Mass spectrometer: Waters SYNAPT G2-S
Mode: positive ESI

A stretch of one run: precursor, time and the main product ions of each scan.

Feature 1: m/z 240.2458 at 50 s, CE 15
peak_mz	relative abundance
240.248	100
121.028	33
226.101	31
98.964	28
240.243	24
151.080	22
158.961	18
100.928	16
208.174	15
140.957	14
148.900	13
140.952	13
179.971	12
196.184	11
198.057	8
72.073	7

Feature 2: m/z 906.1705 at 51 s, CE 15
peak_mz	relative abundance
340.987	100
429.047	98
221.064	76
281.025	71
355.035	51
906.170	34
282.026	29
147.052	27
222.064	27
341.987	26
355.044	25
400.951	24
415.001	23
430.048	23
430.055	20
73.040	20
355.029	20
266.975	17

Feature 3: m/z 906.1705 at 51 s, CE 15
peak_mz	relative abundance
221.065	100
355.032	75
281.025	72
429.049	69
340.986	66
906.174	54
266.971	45
430.044	35
355.042	31
207.013	30
282.024	29
341.983	26
430.051	21
147.052	19
402.945	15
283.022	15
223.058	14
356.046	14

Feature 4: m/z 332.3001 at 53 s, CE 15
peak_mz	relative abundance
332.300	100
240.246	44
91.046	17
241.250	9
242.252	1

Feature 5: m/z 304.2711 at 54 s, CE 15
peak_mz	relative abundance
304.272	100
212.219	52
91.046	36
213.220	19
170.176	4
236.203	3
194.945	3
97.055	3
160.105	3
201.911	2
237.995	2
284.979	2
222.918	2
291.107	2
248.724	2
58.060	2
266.975	2
132.980	2

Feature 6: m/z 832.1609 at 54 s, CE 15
peak_mz	relative abundance
355.036	100
281.024	89
221.062	36
356.040	36
340.987	29
832.167	25
414.998	20
356.031	19
221.067	18
326.935	16
207.011	16
266.975	16
73.040	14
299.034	10
282.027	9
400.944	8
430.059	8
429.045	8

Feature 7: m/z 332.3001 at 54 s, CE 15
peak_mz	relative abundance
332.300	100
240.246	53
91.046	21
241.250	10
92.050	2

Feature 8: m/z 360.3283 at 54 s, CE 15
peak_mz	relative abundance
360.328	100
268.275	38
91.046	13
269.276	10
281.958	1
92.052	1
194.139	1
258.100	1
136.101	1

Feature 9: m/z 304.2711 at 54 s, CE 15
peak_mz	relative abundance
304.270	100
212.218	61
91.047	19
213.220	13
91.044	4
261.744	3
214.223	3
92.050	2
263.099	2
248.962	2
102.075	2
178.984	2
268.950	1
136.098	1
180.082	1

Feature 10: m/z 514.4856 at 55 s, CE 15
peak_mz	relative abundance
514.487	100
422.433	52
240.245	30
423.434	21
226.233	6
91.046	5
241.248	5
254.262	2
348.127	2
422.143	2
212.222	2
453.524	2
422.679	2
438.779	2
107.040	2
268.277	2
320.108	2
426.840	2

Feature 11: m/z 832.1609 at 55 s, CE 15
peak_mz	relative abundance
355.037	100
221.064	81
281.024	66
356.037	47
266.974	31
340.986	25
832.171	24
415.000	20
222.067	17
340.980	14
207.017	13
147.053	13
357.033	12
357.039	12
73.040	12
400.942	12
832.151	11
326.935	10

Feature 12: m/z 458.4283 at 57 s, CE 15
peak_mz	relative abundance
458.429	100
366.375	67
212.218	35
198.207	5
367.378	5
213.219	5
367.080	4
376.811	4
225.097	4
112.886	4
95.055	4
92.125	3
201.059	3
75.958	3
301.116	3
107.041	3
121.150	3
367.369	3
